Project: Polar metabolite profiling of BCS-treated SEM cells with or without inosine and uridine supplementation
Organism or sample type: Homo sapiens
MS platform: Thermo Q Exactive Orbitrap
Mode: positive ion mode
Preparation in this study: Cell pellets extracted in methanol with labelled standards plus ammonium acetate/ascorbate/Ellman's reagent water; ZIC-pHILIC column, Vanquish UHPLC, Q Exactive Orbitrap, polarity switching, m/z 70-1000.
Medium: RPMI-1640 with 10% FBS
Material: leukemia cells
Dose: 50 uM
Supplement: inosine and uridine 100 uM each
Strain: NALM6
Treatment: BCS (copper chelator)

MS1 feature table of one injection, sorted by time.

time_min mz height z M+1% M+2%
10.09 396.094 1.2e5 - - -
10.09 462.978 9.9e4 - - -
10.09 295.211 9.5e4 - - -
10.09 172.116 8.0e4 - - -
10.11 275.039 7.9e5 1 14 -
10.11 219.050 4.9e5 - - -
10.11 363.092 4.5e5 - - -
10.11 589.044 3.7e5 - - -
10.11 441.066 3.6e5 - - -
10.11 287.039 2.2e5 - - -
10.11 201.039 2.2e5 - - -
10.11 213.039 1.8e5 - - -
10.11 173.044 1.0e5 - - -
10.11 331.077 9.8e4 - - -
10.13 335.058 3.5e5 - - -
10.13 734.061 2.8e5 - - -
10.13 330.102 2.7e5 - - -
10.13 343.039 1.8e5 - - -
10.13 265.055 1.0e5 - - -
10.13 423.039 1.0e5 - - -
10.15 567.061 1.7e5 - - -
10.15 155.034 1.4e5 - - -
10.15 365.106 1.2e5 - - -
10.15 426.991 1.1e5 - - -
10.15 746.605 9.5e4 - - -
10.15 291.032 9.4e4 - - -
10.15 242.175 8.1e4 - - -
10.17 295.065 2.4e5 - - -
10.17 97.028 1.8e5 - - -
10.17 384.295 8.4e4 - - -
10.19 337.171 4.2e5 - - -
10.19 333.093 2.5e5 - - -
10.19 746.097 2.2e5 - - -
10.19 286.076 1.9e5 - - -
10.19 438.095 1.4e5 - - -
10.19 364.096 1.2e5 - - -
10.19 416.001 1.0e5 - - -
10.19 237.196 9.8e4 - - -
10.19 414.059 9.4e4 - - -
10.19 403.118 8.4e4 - - -
